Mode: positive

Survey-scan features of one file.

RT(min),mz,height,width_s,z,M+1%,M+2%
15.20,672.617,3.9e1,7,-,-,-
15.21,484.372,1.3e2,31,-,-,-
15.21,521.474,1.1e2,11,-,-,-
15.21,438.383,1.1e2,9,-,-,-
15.21,616.437,5.4e1,5,-,-,-
15.21,357.256,5.0e1,9,-,-,-
15.21,474.388,4.9e1,4,-,-,-
15.21,631.584,4.3e1,3,-,-,-
15.21,676.643,4.3e1,4,-,-,-
15.21,433.338,3.8e1,12,-,-,-
15.22,243.882,1.4e2,68,-,-,-
15.22,544.462,9.4e1,2,-,-,-
15.22,142.991,7.4e1,36,-,-,-
15.22,451.383,5.8e1,11,-,-,-
15.22,640.556,4.8e1,7,-,-,-
15.22,409.346,4.5e1,8,-,-,-
15.22,336.290,4.1e1,6,-,-,-
15.22,302.897,4.1e1,15,-,-,-
15.22,613.513,3.5e1,2,-,-,-
15.23,284.907,1.1e2,23,-,-,-
15.23,579.548,6.2e1,6,-,-,-
15.23,760.554,6.0e1,15,-,-,-
15.23,672.497,5.4e1,7,-,-,-
15.23,448.372,5.3e1,12,-,-,-
15.23,658.610,4.4e1,5,-,-,-
15.23,499.388,4.0e1,5,-,-,-
15.24,112.518,1.3e2,50,-,-,-
15.24,620.585,9.0e1,4,-,-,-
15.24,571.463,7.6e1,6,-,-,-
15.24,443.320,4.1e1,5,-,-,-
15.25,602.536,8.4e1,14,-,-,-
15.25,547.484,7.3e1,19,-,-,-
15.25,531.451,7.1e1,14,-,-,-
15.25,442.426,6.8e1,18,-,-,-
15.25,567.550,6.4e1,3,-,-,-
15.25,660.621,5.9e1,17,-,-,-
15.25,408.357,5.2e1,7,-,-,-
15.25,535.487,9.5e1,16,-,-,-
15.25,636.614,7.6e1,12,-,-,-
15.25,610.600,6.3e1,7,-,-,-
15.25,101.010,5.5e1,45,-,-,-
15.25,457.439,4.0e1,5,-,-,-
15.25,730.532,3.8e1,9,-,-,-
15.25,458.442,3.7e1,8,-,-,-
15.25,412.382,3.5e1,4,-,-,-
15.26,545.472,7.3e1,13,-,-,-
15.26,561.498,7.2e1,5,-,-,-
15.26,383.216,5.7e1,4,-,-,-
15.26,489.322,4.0e1,5,-,-,-
15.27,574.515,1.2e2,10,-,-,-
15.27,479.429,7.5e1,4,-,-,-
15.27,593.051,6.0e1,7,-,-,-
15.27,449.382,5.1e1,4,-,-,-
15.27,652.648,4.0e1,3,-,-,-
15.27,569.564,3.8e1,5,-,-,-
15.27,486.492,3.6e1,5,-,-,-
15.28,571.174,1.3e2,9,-,-,-
15.28,113.016,1.3e2,52,-,-,-
15.28,530.446,1.1e2,4,-,-,-
15.28,582.184,1.0e2,9,1,61,-
15.28,483.449,9.4e1,7,-,-,-
15.28,622.609,8.7e1,6,-,-,-
15.28,479.423,7.9e1,45,-,-,-
15.28,396.331,7.7e1,6,-,-,-
15.28,297.076,7.4e1,6,-,-,-
15.28,504.098,7.3e1,7,-,-,-
15.28,572.167,6.5e1,3,-,-,-
15.28,505.091,5.9e1,8,-,-,-
15.28,256.914,5.8e1,9,-,-,-
15.28,391.284,4.8e1,4,-,-,-
15.28,668.577,4.6e1,6,-,-,-
15.28,111.326,4.4e1,20,-,-,-
15.28,500.504,4.2e1,9,-,-,-
15.28,693.972,4.0e1,5,-,-,-
15.28,183.963,3.9e1,8,-,-,-
15.28,692.966,3.8e1,5,-,-,-
15.29,542.439,1.3e2,3,-,-,-
15.29,519.453,9.5e1,17,-,-,-
15.29,644.595,6.5e1,7,-,-,-
15.29,111.279,6.3e1,23,-,-,-
15.29,366.308,6.2e1,4,-,-,-
15.29,664.649,5.9e1,3,-,-,-
15.29,607.568,5.8e1,7,-,-,-
15.29,411.343,5.1e1,3,-,-,-
15.29,425.371,5.0e1,5,-,-,-
15.29,692.979,4.9e1,8,-,-,-
15.29,590.043,4.7e1,6,-,-,-
15.29,377.312,4.5e1,13,-,-,-
15.29,580.172,4.4e1,5,-,-,-
15.29,698.618,4.2e1,6,-,-,-
15.29,114.016,3.9e1,32,-,-,-
15.29,541.133,3.8e1,7,-,-,-
15.29,586.052,3.6e1,3,-,-,-
15.29,349.278,3.5e1,5,-,-,-
15.30,505.440,8.1e1,6,-,-,-
15.30,596.586,7.3e1,14,-,-,-
15.30,281.045,6.3e1,8,-,-,-
15.30,637.623,4.5e1,7,-,-,-
15.30,632.055,4.3e1,4,-,-,-
15.30,447.104,4.1e1,7,-,-,-
15.30,596.497,3.8e1,5,-,-,-
15.30,694.963,3.8e1,6,-,-,-
15.30,270.279,3.6e1,7,-,-,-
15.31,554.445,7.0e1,7,-,-,-
15.31,245.878,6.8e1,28,-,-,-
15.31,422.352,5.6e1,5,-,-,-
15.31,426.387,5.3e1,4,-,-,-
15.31,394.337,5.1e1,6,-,-,-
15.31,578.090,4.5e1,5,-,-,-
15.31,635.603,4.4e1,6,-,-,-
15.31,747.540,3.8e1,10,-,-,-
15.31,352.292,3.5e1,4,-,-,-
15.31,444.445,3.4e1,9,-,-,-
15.31,573.472,9.2e1,5,-,-,-
15.31,567.543,7.2e1,3,-,-,-
15.31,555.438,6.1e1,3,-,-,-
15.31,101.508,5.5e1,42,-,-,-
15.31,453.774,5.4e1,5,-,-,-
15.31,513.411,5.3e1,6,-,-,-
15.31,645.591,4.0e1,9,-,-,-
15.31,633.601,3.9e1,4,-,-,-
15.31,760.543,3.8e1,5,-,-,-
15.31,273.168,3.7e1,10,-,-,-
15.31,595.051,3.5e1,3,-,-,-
15.32,702.512,9.1e1,17,-,-,-
15.32,525.504,8.8e1,12,-,-,-
15.32,115.966,8.2e1,48,-,-,-
15.32,593.264,6.4e1,10,-,-,-
15.32,621.580,6.4e1,4,-,-,-
15.32,612.524,6.0e1,6,-,-,-
15.32,543.439,5.9e1,6,-,-,-
15.32,439.387,5.8e1,15,-,-,-
15.32,471.463,5.4e1,10,-,-,-
15.32,599.506,5.2e1,5,-,-,-
15.32,505.100,4.9e1,4,-,-,-
15.32,533.346,3.9e1,4,-,-,-
15.33,484.467,1.2e2,9,-,-,-
15.33,600.516,1.0e2,6,-,-,-
15.33,424.357,9.2e1,11,-,-,-
15.33,558.155,8.9e1,7,-,-,-
15.33,577.090,8.5e1,8,-,-,-
15.33,467.420,7.5e1,7,-,-,-
15.33,529.408,7.4e1,6,-,-,-
15.33,540.133,7.1e1,9,-,-,-
15.33,451.386,5.2e1,6,-,-,-
15.33,426.393,5.2e1,5,-,-,-
15.33,591.047,5.1e1,7,-,-,-
15.33,224.063,4.9e1,5,-,-,-
15.34,578.541,1.4e2,13,-,-,-
15.34,445.108,1.0e2,9,1,46,-
15.34,453.405,7.1e1,7,-,-,-
15.34,638.628,6.8e1,7,-,-,-
15.34,463.385,6.2e1,12,-,-,-
15.34,531.458,6.1e1,5,-,-,-
15.34,474.384,5.3e1,4,-,-,-
15.35,544.474,1.2e2,7,-,-,-
15.35,456.440,9.2e1,36,1,37,-
15.35,502.423,8.1e1,21,-,-,-
15.35,527.421,6.3e1,13,-,-,-
15.35,591.056,5.8e1,5,-,-,-
15.35,421.337,5.3e1,20,-,-,-
15.35,499.392,4.6e1,6,-,-,-
15.35,670.599,4.3e1,8,-,-,-
15.35,630.458,4.0e1,4,-,-,-
15.36,547.481,1.0e2,10,-,-,-
15.36,505.432,8.0e1,6,-,-,-
15.36,585.488,6.4e1,8,-,-,-
15.36,452.395,1.3e2,6,-,-,-
15.36,594.571,1.1e2,17,-,-,-
15.36,454.355,8.6e1,10,-,-,-
15.36,545.463,8.3e1,30,-,-,-
15.36,636.612,7.5e1,2,-,-,-
15.36,485.372,6.8e1,10,-,-,-
15.36,609.582,6.4e1,4,-,-,-
15.36,676.642,5.7e1,11,-,-,-
15.36,380.319,5.7e1,3,-,-,-
15.36,647.597,5.5e1,8,-,-,-
15.36,587.521,4.5e1,4,-,-,-
15.36,732.529,4.4e1,5,-,-,-
15.36,256.911,3.7e1,5,-,-,-
15.37,596.587,9.0e1,4,-,-,-
15.37,568.554,8.7e1,4,-,-,-
15.37,575.506,8.3e1,5,-,-,-
15.37,450.385,7.3e1,6,-,-,-
15.37,595.578,7.0e1,10,-,-,-
15.37,790.558,5.3e1,12,-,-,-
15.37,446.337,5.3e1,7,-,-,-
15.37,391.276,5.1e1,9,-,-,-
15.37,414.393,3.5e1,4,-,-,-
15.38,535.488,1.2e2,8,-,-,-
15.38,511.486,1.2e2,25,-,-,-
15.38,582.576,8.9e1,11,1,43,-
15.38,477.406,6.1e1,3,-,-,-
15.38,589.532,5.9e1,8,-,-,-
15.38,617.563,4.9e1,5,-,-,-
15.38,458.465,3.6e1,4,-,-,-
15.38,625.623,3.5e1,8,-,-,-
15.39,554.544,1.1e2,23,-,-,-
15.39,498.386,8.7e1,47,-,-,-
15.39,145.956,8.5e1,23,-,-,-
15.39,577.523,7.7e1,11,-,-,-
15.39,448.372,6.2e1,12,-,-,-
15.39,664.634,5.5e1,4,-,-,-
15.39,475.387,5.4e1,16,-,-,-
15.39,459.340,5.3e1,5,-,-,-
15.39,541.536,4.6e1,8,-,-,-
15.39,394.341,4.5e1,5,-,-,-
15.39,652.657,4.2e1,7,-,-,-
15.40,591.538,8.3e1,4,-,-,-
15.40,465.397,7.6e1,5,-,-,-
15.40,477.400,6.9e1,9,-,-,-
15.40,379.299,6.2e1,38,-,-,-
15.40,472.372,4.0e1,7,-,-,-
15.41,436.368,8.4e1,17,-,-,-
15.41,623.603,4.8e1,7,-,-,-
15.41,409.346,4.2e1,4,-,-,-
15.42,100.012,9.3e1,6,-,-,-
15.42,660.609,7.9e1,11,-,-,-
15.42,245.881,6.4e1,4,-,-,-
15.42,421.346,5.4e1,4,-,-,-
15.42,690.647,4.9e1,5,-,-,-
15.42,692.649,4.2e1,8,-,-,-
15.42,649.617,4.2e1,3,-,-,-
15.42,419.329,3.6e1,4,-,-,-
15.42,597.594,3.6e1,4,-,-,-
15.42,521.476,1.4e2,11,-,-,-
15.42,438.379,1.1e2,20,-,-,-
15.42,616.555,9.5e1,16,-,-,-
15.42,513.507,7.6e1,2,-,-,-
15.42,453.399,7.0e1,5,-,-,-
15.42,593.549,7.0e1,6,-,-,-
15.42,662.627,6.9e1,22,-,-,-
15.42,437.359,6.3e1,6,-,-,-
15.42,286.905,5.2e1,6,-,-,-
15.42,449.370,5.0e1,22,-,-,-
15.42,501.394,4.9e1,6,-,-,-
15.42,541.424,4.1e1,5,-,-,-
15.43,470.461,1.2e2,5,1,39,-
15.43,144.983,1.1e2,33,-,-,-
15.43,483.455,1.0e2,9,-,-,-
15.43,630.568,9.4e1,19,-,-,-
15.43,516.436,9.4e1,15,-,-,-
15.43,591.544,7.7e1,19,-,-,-
15.43,515.405,5.6e1,8,-,-,-
15.43,654.577,4.9e1,6,-,-,-
15.43,686.518,3.7e1,5,-,-,-
15.43,419.318,3.5e1,7,-,-,-
15.44,558.482,1.3e2,27,-,-,-
15.44,624.612,8.4e1,3,-,-,-
15.44,488.401,7.1e1,6,-,-,-
15.44,408.350,6.7e1,18,-,-,-
15.44,575.395,5.3e1,8,-,-,-
15.44,500.503,5.3e1,4,-,-,-
15.44,457.330,4.5e1,11,-,-,-
15.44,412.373,3.7e1,16,-,-,-
15.44,678.239,3.7e1,3,-,-,-
15.44,611.607,3.5e1,4,-,-,-
15.45,271.271,9.6e1,5,-,-,-
15.45,627.530,5.1e1,3,-,-,-
15.45,542.542,4.9e1,7,-,-,-
15.45,663.622,4.2e1,5,-,-,-
15.46,702.512,1.0e2,13,-,-,-
15.46,557.453,7.3e1,11,-,-,-
15.46,489.330,5.2e1,4,-,-,-
15.46,394.333,4.4e1,6,-,-,-
15.46,472.472,4.4e1,14,-,-,-
15.46,569.560,4.2e1,5,-,-,-
15.46,704.663,3.5e1,7,-,-,-
15.47,594.575,1.3e2,7,-,-,-
15.47,636.619,9.0e1,9,-,-,-
15.47,512.391,8.3e1,15,-,-,-
15.47,607.575,8.2e1,10,-,-,-
15.47,435.357,7.3e1,12,-,-,-
15.47,423.349,6.7e1,5,-,-,-
15.47,656.580,6.6e1,5,-,-,-
15.47,409.355,4.4e1,4,-,-,-
15.47,675.623,3.9e1,4,-,-,-
15.47,470.456,1.2e2,52,-,-,-
15.47,490.423,1.1e2,44,-,-,-
15.47,571.458,8.8e1,17,-,-,-
15.47,540.422,8.8e1,12,-,-,-
15.47,554.438,7.5e1,24,-,-,-
15.47,435.349,5.4e1,5,-,-,-
15.47,486.379,5.1e1,10,-,-,-
15.47,528.528,4.8e1,8,-,-,-
15.47,457.339,4.6e1,10,-,-,-
15.47,486.491,4.6e1,15,-,-,-
15.47,651.634,4.1e1,5,-,-,-
15.47,183.963,3.5e1,4,-,-,-
15.48,507.450,1.2e2,4,-,-,-
15.48,547.486,1.0e2,6,-,-,-
15.48,529.419,9.1e1,21,-,-,-
15.48,465.402,7.4e1,3,-,-,-
15.48,662.625,7.3e1,6,-,-,-
15.48,408.352,6.6e1,13,-,-,-
15.48,595.586,6.5e1,3,-,-,-
15.48,474.382,5.9e1,6,-,-,-
15.48,149.024,5.2e1,87,-,-,-
15.48,441.333,5.0e1,6,-,-,-
15.48,302.894,4.4e1,20,-,-,-
15.48,673.605,4.0e1,4,-,-,-
15.48,747.524,3.8e1,6,-,-,-
15.49,504.437,1.3e2,47,-,-,-
15.49,530.453,1.2e2,40,-,-,-
15.49,620.590,1.2e2,5,-,-,-
15.49,589.530,7.5e1,5,-,-,-
15.49,605.558,6.9e1,18,-,-,-
15.49,635.601,6.8e1,14,-,-,-
15.49,664.646,6.4e1,4,-,-,-
15.49,623.608,5.7e1,2,-,-,-
15.49,503.423,5.3e1,7,-,-,-
15.49,619.425,5.2e1,5,-,-,-
15.49,716.525,4.8e1,9,-,-,-
15.49,678.652,4.6e1,3,-,-,-
15.49,678.226,4.6e1,5,-,-,-
15.49,397.338,4.3e1,9,-,-,-
15.50,453.405,6.9e1,7,-,-,-
15.50,638.636,5.9e1,4,-,-,-
15.50,338.335,4.9e1,6,-,-,-
15.51,525.503,1.2e2,10,-,-,-
15.51,630.563,1.0e2,2,-,-,-
15.51,593.564,8.4e1,5,-,-,-
15.51,335.269,7.8e1,20,-,-,-
15.51,422.361,7.5e1,25,-,-,-
15.51,462.389,7.0e1,10,-,-,-
15.51,459.334,6.3e1,9,-,-,-
15.51,617.561,6.3e1,6,-,-,-
15.51,674.633,6.0e1,12,-,-,-
15.51,461.365,4.7e1,3,-,-,-
15.51,407.327,4.2e1,7,-,-,-
15.51,554.150,3.6e1,4,-,-,-
15.52,582.574,1.0e2,4,-,-,-
15.52,447.344,6.0e1,8,-,-,-
15.52,617.548,5.7e1,5,-,-,-
15.52,421.339,5.6e1,7,-,-,-
15.52,686.637,5.2e1,6,-,-,-
15.52,471.454,4.9e1,4,-,-,-
15.52,453.771,4.4e1,19,-,-,-
15.52,672.492,4.3e1,6,-,-,-
15.52,273.165,3.8e1,7,-,-,-
15.53,442.425,5.9e1,5,-,-,-
15.53,443.320,5.5e1,12,-,-,-
15.53,659.496,5.3e1,7,-,-,-
15.53,678.235,3.7e1,7,-,-,-
15.53,102.091,3.6e1,7,-,-,-
15.53,642.554,8.5e1,7,-,-,-
15.53,660.618,7.9e1,7,1,59,-
15.53,245.878,6.0e1,14,-,-,-
15.53,458.343,4.2e1,4,-,-,-
15.53,660.470,4.2e1,7,-,-,-
15.54,511.483,1.3e2,9,-,-,-
15.54,436.374,7.2e1,4,-,-,-
15.54,145.958,6.8e1,11,-,-,-
15.54,670.582,6.3e1,6,-,-,-
15.54,474.392,5.0e1,3,-,-,-
15.54,663.448,4.6e1,7,-,-,-
15.55,484.473,1.4e2,43,-,-,-
15.55,466.414,1.4e2,7,-,-,-
15.55,507.455,1.2e2,13,-,-,-
15.55,525.497,1.1e2,6,-,-,-
15.55,648.617,9.0e1,32,-,-,-
15.55,527.415,7.8e1,9,-,-,-
15.55,487.360,7.7e1,2,-,-,-
15.55,100.013,6.2e1,8,-,-,-
15.55,448.367,5.9e1,5,-,-,-
15.55,494.797,4.7e1,18,-,-,-
15.55,644.464,4.3e1,16,-,-,-
15.55,273.161,4.1e1,7,-,-,-
15.56,366.313,8.2e1,15,-,-,-
15.56,633.590,5.7e1,4,-,-,-
15.56,286.905,5.3e1,8,-,-,-
15.56,460.364,4.4e1,6,-,-,-
15.56,652.656,4.2e1,3,-,-,-
15.56,628.462,4.0e1,5,-,-,-
15.57,509.465,1.4e2,5,-,-,-
15.57,542.434,1.2e2,15,-,-,-
15.57,584.487,1.1e2,10,-,-,-
15.57,568.558,1.1e2,11,-,-,-
15.57,491.420,7.8e1,38,-,-,-
15.57,540.423,6.7e1,7,-,-,-
15.57,682.591,5.3e1,3,-,-,-
15.57,688.649,4.7e1,11,-,-,-
15.57,444.336,3.5e1,4,-,-,-
15.58,495.457,1.2e2,32,-,-,-
15.58,598.497,9.1e1,6,-,-,-
15.58,454.357,9.0e1,11,-,-,-
15.58,660.609,7.9e1,3,-,-,-
15.58,477.395,6.7e1,3,-,-,-
15.58,790.572,4.3e1,5,-,-,-
15.58,497.470,1.2e2,31,-,-,-
15.58,468.372,9.8e1,9,-,-,-
15.58,607.579,8.9e1,5,-,-,-
15.58,527.410,7.4e1,10,-,-,-
15.58,609.588,6.4e1,4,-,-,-
15.58,514.512,5.5e1,7,-,-,-
15.58,616.446,5.4e1,5,-,-,-
15.58,528.528,5.1e1,4,-,-,-
15.58,426.391,4.5e1,3,-,-,-
15.58,419.320,4.5e1,11,-,-,-
15.58,627.533,3.7e1,2,-,-,-
